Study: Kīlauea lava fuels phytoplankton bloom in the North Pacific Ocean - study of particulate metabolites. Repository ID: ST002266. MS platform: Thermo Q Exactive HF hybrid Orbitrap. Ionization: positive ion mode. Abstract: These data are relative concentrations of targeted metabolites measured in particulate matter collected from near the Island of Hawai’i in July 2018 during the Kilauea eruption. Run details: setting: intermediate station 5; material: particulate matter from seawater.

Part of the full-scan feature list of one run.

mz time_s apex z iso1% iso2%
276.1078 66 7.3e4 - - -
185.1536 66 6.0e4 - - -
102.1281 66 4.4e4 - - -
180.0444 67 6.7e4 - - -
200.8769 67 3.7e4 - - -
127.1248 67 3.3e5 - - -
173.1302 67 3.0e5 - - -
109.0922 67 8.4e4 - - -
353.0843 67 6.0e4 - - -
118.9915 67 4.2e4 - - -
113.1076 67 4.0e4 - - -
348.1288 67 4.9e4 - - -
257.9771 67 4.6e4 - - -
218.1749 67 4.3e4 - - -
189.1233 68 1.7e5 - - -
107.0495 68 7.0e4 - - -
92.5228 68 7.0e4 - - -
131.0492 68 4.4e4 - - -
183.0628 68 4.2e4 - - -
204.9570 68 3.9e4 - - -
103.0546 68 4.0e5 - - -
94.5464 68 3.1e5 - - -
149.0597 68 8.1e4 - - -
159.9619 68 4.7e4 - - -
239.9666 68 4.4e4 - - -
110.0603 68 4.0e4 - - -
170.9936 68 3.6e4 - - -
200.9911 68 5.6e4 - - -
101.0713 68 5.0e4 - - -
214.9000 68 4.6e4 - - -
213.2835 68 4.5e4 - - -
222.0083 68 4.1e4 - - -
111.0920 69 4.1e4 - - -
188.1645 69 3.0e5 - - -
230.0594 69 2.2e5 - - -
110.5220 69 1.4e5 - - -
171.0628 69 4.5e4 - - -
111.0124 69 3.5e4 - - -
181.0260 69 8.5e4 - - -
114.4976 69 6.7e4 - - -
160.0225 69 6.5e4 - - -
159.5596 69 4.3e4 - - -
297.8974 69 3.9e4 - - -
162.0774 70 2.8e5 - - -
307.1264 70 1.4e5 - - -
183.9882 70 6.0e4 - - -
241.1545 70 4.6e4 - - -
229.0722 70 4.4e4 - - -
223.0053 70 4.2e4 - - -
181.1223 70 3.7e4 - - -
110.5220 70 1.5e5 - - -
233.1495 70 1.2e5 - - -
108.0214 70 4.3e4 - - -
291.1413 70 4.1e4 - - -
252.1091 70 6.1e5 1 11 -
194.0097 70 3.8e4 - - -
103.9560 70 3.6e4 - - -
184.0426 70 3.4e4 - - -
203.1390 71 1.9e5 - - -
264.0470 71 4.5e4 - - -
233.9668 71 4.4e4 - - -
106.0655 71 4.0e4 - - -
179.0637 71 3.5e4 - - -
94.5463 71 2.6e5 - - -
260.1605 71 1.9e5 - - -
313.1757 71 1.4e5 - - -
135.9651 71 4.5e4 - - -
172.9961 71 3.9e4 - - -
239.9666 71 3.4e4 - - -
187.0941 71 1.5e5 - - -
167.0680 72 3.7e4 - - -
193.0893 72 3.4e4 - - -
129.0526 72 4.2e4 - - -
108.0811 72 3.8e4 - - -
161.0961 72 3.7e4 - - -
216.0958 72 1.5e5 - - -
156.1019 72 8.4e4 - - -
166.9431 72 7.2e4 - - -
160.0225 72 6.9e4 - - -
117.0912 73 7.2e4 - - -
107.9508 73 5.5e4 - - -
101.0965 73 4.2e4 - - -
298.0420 73 3.9e4 - - -
239.9166 73 3.6e4 - - -
139.0753 73 1.3e5 - - -
180.1594 73 9.2e4 - - -
99.0140 73 8.3e4 - - -
183.9882 73 6.8e4 - - -
97.0080 73 4.7e4 - - -
214.1152 73 4.7e4 - - -
137.0458 74 6.8e5 - - -
269.1132 74 6.5e4 - - -
275.0751 74 5.0e4 - - -
294.1448 74 4.9e4 - - -
243.1339 74 4.5e4 - - -
110.0604 74 3.8e4 - - -
157.9738 74 3.6e4 - - -
297.1922 74 7.4e4 - - -
213.9694 74 7.0e4 - - -
162.0148 74 4.1e4 - - -
195.9587 74 1.3e5 - - -
235.0998 74 1.0e5 - - -
322.1874 74 7.5e4 - - -
151.1117 74 4.9e4 - - -
214.0638 74 4.2e4 - - -
263.9259 74 3.7e4 - - -
122.0602 75 1.7e5 - - -
160.0227 75 6.9e4 - - -
125.9612 75 5.8e4 - - -
176.9274 75 4.0e4 - - -
185.9418 75 3.7e4 - - -
263.1496 75 5.4e4 - - -
150.0267 75 4.1e4 - - -
171.0076 75 3.6e4 - - -
151.9786 75 3.6e4 - - -
139.9633 75 3.6e4 - - -
195.1017 75 3.5e4 - - -
214.9001 75 3.5e4 - - -
313.2235 75 4.9e4 - - -
165.0907 75 4.1e4 - - -
101.0281 75 4.1e4 - - -
148.9770 75 6.0e5 - - -
171.0628 75 1.0e5 - - -
239.1026 75 5.9e4 - - -
111.0607 75 4.8e4 - - -
188.0318 75 4.6e4 - - -
99.0140 76 9.9e4 - - -
135.9454 76 3.8e4 - - -
261.1445 76 5.1e5 1 11 -
301.1150 76 2.1e5 - - -
140.0682 76 6.3e4 - - -
119.0494 76 5.1e4 - - -
201.1471 76 4.4e4 - - -
359.2289 76 4.2e4 - - -
239.9166 76 3.5e4 - - -
160.0226 76 6.3e4 - - -
183.9883 76 5.6e4 - - -
119.0858 76 4.9e4 - - -
135.0441 76 4.2e4 - - -
169.0666 76 4.1e4 - - -
165.0909 76 3.9e4 - - -
296.6056 77 7.1e4 - - -
140.9958 77 4.4e4 - - -
473.2133 77 3.9e4 - - -
110.5219 77 1.6e5 - - -
235.1693 77 3.9e4 - - -
104.9082 77 3.4e4 - - -
112.0760 77 4.4e4 - - -
183.0992 78 3.6e5 - - -
143.1067 78 3.4e5 1 9 -
271.2016 78 6.1e4 - - -
128.0707 78 3.4e4 - - -
125.0962 78 1.9e5 - - -
99.0445 78 1.6e5 - - -
107.0859 78 9.6e4 - - -
183.9884 78 7.2e4 - - -
180.5746 78 7.1e4 - - -
256.1754 78 6.1e5 1 11 -
284.2068 78 5.1e5 1 13 -
253.1183 78 6.9e4 - - -
277.1048 78 5.9e4 - - -
111.5221 78 5.1e4 - - -
388.2190 78 3.8e4 - - -
117.1025 79 6.6e4 - - -
110.0604 79 4.4e4 - - -
95.5460 79 4.3e4 - - -
122.0579 79 1.3e5 - - -
99.0141 79 9.3e4 - - -
345.2020 79 5.1e4 - - -
173.9580 79 5.0e4 - - -
94.5465 79 2.3e5 - - -
253.1480 79 2.1e5 - - -
110.5220 79 2.0e5 - - -
201.1097 79 1.6e5 - - -
120.0810 79 4.3e4 - - -
231.1201 79 4.0e4 - - -
152.0567 80 6.7e5 1 6 -
213.1961 80 1.6e5 - - -
148.5224 80 6.3e4 - - -
200.9912 80 5.3e4 - - -
223.1076 80 5.1e4 - - -
184.9609 80 4.0e4 - - -
194.1288 80 3.1e5 - - -
268.1040 80 1.8e5 - - -
253.1281 80 1.2e5 - - -
111.5221 80 6.8e4 - - -
159.9647 80 6.1e4 - - -
298.0420 80 3.7e4 - - -
159.9356 80 3.5e4 - - -
275.1100 80 3.3e5 1 11 -
270.1548 80 8.4e4 - - -
298.1860 80 4.9e4 - - -
172.9962 80 4.4e4 - - -
167.0692 80 4.0e4 - - -
103.0322 80 3.9e4 - - -
142.0975 81 1.0e5 - - -
283.1288 81 7.9e4 - - -
310.1397 81 6.9e4 - - -
321.1520 81 5.7e4 - - -
263.9259 81 4.1e4 - - -
142.0863 81 3.8e4 - - -
201.1470 81 3.4e4 - - -
176.9520 81 4.9e4 - - -
122.0602 81 1.5e5 - - -
116.0167 81 1.3e5 - - -
232.1543 81 1.0e5 - - -
246.0543 81 5.2e4 - - -
292.1522 81 4.6e4 - - -
316.1965 81 3.5e4 - - -
150.0852 82 1.4e5 - - -
234.0674 82 6.5e4 - - -
127.0503 82 1.1e5 - - -
191.9560 82 6.7e4 - - -
265.0795 82 5.7e4 - - -
128.1071 82 3.4e4 - - -
141.9835 83 1.2e5 - - -
271.2015 83 8.7e4 - - -
208.1332 83 6.9e4 - - -
137.0598 83 6.4e4 - - -
178.0862 83 5.7e4 - - -
129.0532 83 3.8e4 - - -
125.0711 83 4.4e4 - - -
225.1232 83 4.0e4 - - -
220.9344 83 3.5e4 - - -
110.5220 84 2.0e5 - - -
99.0140 84 9.9e4 - - -
183.9883 84 7.6e4 - - -
237.1233 84 4.0e4 - - -
137.0458 84 3.9e4 - - -
113.0358 84 3.5e4 - - -
237.0870 84 5.8e4 - - -
256.6337 84 4.5e4 - - -
140.9035 84 3.4e4 - - -
191.9779 85 3.8e4 - - -
120.0810 85 3.4e4 - - -
345.2020 85 9.8e4 - - -
166.0863 85 5.8e4 - - -
226.0385 85 5.2e4 - - -
240.1724 85 4.0e4 - - -
200.0543 85 3.9e4 - - -
178.0723 85 4.6e5 1 7 -
359.1812 85 1.6e5 1 20 -
123.1170 85 7.6e4 - - -
160.0226 85 6.6e4 - - -
117.1025 85 4.5e4 - - -
210.0611 85 3.6e4 - - -
279.1641 86 1.6e5 - - -
153.1022 86 4.7e4 - - -
90.5074 86 4.3e4 - - -
126.0054 86 3.9e4 - - -
169.0088 86 3.6e4 - - -
311.1237 86 2.2e5 1 15 -
176.9539 86 3.5e4 - - -
113.0964 86 3.4e4 - - -
111.0205 86 6.8e5 - - -
111.5222 86 8.4e4 - - -
311.2077 86 6.6e4 - - -
362.1809 86 5.3e4 - - -
173.9596 86 5.0e4 - - -
280.9931 86 3.9e4 - - -
176.5537 87 4.0e5 - - -
156.9660 87 1.1e5 - - -
184.5399 87 7.7e4 - - -
199.1692 87 6.5e4 - - -
130.0653 87 4.3e4 - - -
183.9651 87 3.6e4 - - -
183.9881 87 6.3e4 - - -
159.5597 87 5.6e4 - - -
331.0727 87 5.6e4 - - -
172.1525 87 4.8e4 - - -
171.0844 87 4.6e4 - - -
140.1434 87 4.5e4 - - -
186.1853 87 4.1e4 - - -
228.2322 87 3.8e4 - - -
382.8371 87 3.6e4 - - -
356.0858 87 3.6e4 - - -
180.0729 87 9.1e5 - - -
219.0474 87 4.3e5 - - -
262.0496 87 3.8e5 - - -
215.0895 87 2.9e5 - - -
94.5462 87 2.4e5 - - -
339.0687 87 2.3e5 - - -
255.0110 87 1.0e5 - - -
354.0332 87 9.5e4 - - -
228.1051 87 7.6e4 - - -
105.0372 87 6.9e4 - - -
238.0673 87 5.7e4 - - -
316.0527 87 5.7e4 - - -
264.0471 87 4.9e4 - - -
284.0989 87 4.3e4 - - -
248.1698 87 4.1e4 - - -
103.0322 87 3.6e4 - - -
231.1161 88 4.7e5 1 12 -
279.1592 88 9.8e4 - - -
298.0420 88 4.6e4 - - -
153.0546 88 4.5e4 - - -
183.0364 88 4.0e4 - - -
197.0785 88 3.9e4 - - -
126.9556 88 3.9e4 - - -
195.1016 88 3.8e4 - - -
96.0530 88 2.1e5 - - -
177.0546 88 1.4e5 - - -
142.9963 88 8.2e4 - - -
159.0110 88 6.6e4 - - -
142.0863 88 5.6e4 - - -
364.1175 88 4.3e4 - - -
118.9676 88 3.8e4 - - -
225.1233 88 1.6e5 - - -
246.0366 88 8.6e4 - - -
180.5731 88 7.3e4 - - -
213.2833 88 7.2e4 - - -
214.9002 88 6.7e4 - - -
148.1121 88 5.2e4 - - -
93.0704 88 4.6e4 - - -
341.1016 88 4.5e4 - - -
157.0859 89 1.0e5 - - -
98.0969 89 7.9e4 - - -
196.5497 89 5.0e4 - - -
225.1096 89 4.4e4 - - -
276.9131 89 4.3e4 - - -
161.0961 89 4.0e4 - - -
143.0274 89 4.0e4 - - -
151.9786 89 3.9e4 - - -
165.0458 89 3.6e4 - - -
121.0650 89 3.5e4 - - -
247.1666 89 2.7e5 - - -
230.0594 89 2.4e5 - - -
180.5747 89 1.0e5 - - -
99.0141 89 9.9e4 - - -
169.5637 89 5.3e4 - - -
181.0834 89 5.8e4 - - -
152.9831 89 4.0e4 - - -
158.1540 89 3.5e4 - - -
99.5127 90 3.0e5 - - -
241.1182 90 2.5e5 - - -
100.5104 90 1.2e5 - - -
171.9594 90 3.4e4 - - -
160.0227 90 1.1e5 - - -
222.6138 90 6.6e4 - - -
137.0267 90 5.7e4 - - -
215.0867 90 1.5e5 - - -
229.1547 90 1.2e5 - - -
403.1210 90 7.8e4 - - -
214.1152 90 5.9e4 - - -
170.0811 90 4.4e4 - - -
279.0304 90 3.6e4 - - -
169.0665 90 5.3e4 - - -
165.0910 90 5.2e4 - - -
121.1014 90 4.0e4 - - -
154.9669 90 3.7e4 - - -
253.1183 91 1.2e5 - - -
142.0039 91 9.6e4 - - -
180.1210 91 6.4e4 - - -
319.0537 91 5.8e4 - - -
215.9833 91 3.7e4 - - -
181.1273 91 8.3e5 1 10 -
94.5461 91 2.6e5 - - -
164.1008 91 1.5e5 - - -
99.0139 91 8.3e4 - - -
201.1098 91 4.8e4 - - -
172.9960 91 3.9e4 - - -
248.1315 92 4.0e5 1 13 -
138.0883 92 1.1e5 - - -
169.1273 92 1.0e5 - - -
127.0391 92 6.5e4 - - -
168.1211 92 4.2e4 - - -
231.1703 92 1.1e5 - - -
111.5220 92 7.1e4 - - -
200.0377 92 4.1e4 - - -
249.1849 92 3.8e4 - - -
297.8974 92 3.7e4 - - -
265.0156 92 3.7e4 - - -
101.0965 92 3.4e4 - - -
286.1280 92 1.0e5 - - -
163.0753 92 4.8e4 - - -
200.9910 93 6.2e4 - - -
203.0915 93 4.4e4 - - -
114.4977 93 4.0e4 - - -
223.1077 93 1.3e5 - - -
196.0830 93 9.8e4 - - -
160.0227 93 8.3e4 - - -
183.9885 93 8.1e4 - - -
120.0810 93 4.7e4 - - -
105.0703 93 3.5e4 - - -
135.9922 93 3.4e4 - - -
226.0531 94 1.7e5 - - -
122.0602 94 1.5e5 - - -
137.0961 94 4.2e4 - - -
101.0533 94 3.7e4 - - -
152.9831 94 3.6e4 - - -
171.0992 94 8.4e5 1 7 -
189.9590 94 2.0e5 - - -
149.1173 94 8.3e4 - - -
280.1293 94 5.3e4 - - -
194.1752 94 5.2e4 - - -
107.0495 94 4.4e4 - - -
209.9873 94 3.8e4 - - -
190.8482 95 4.0e4 - - -
160.0228 95 9.3e4 - - -
95.5460 95 3.7e4 - - -
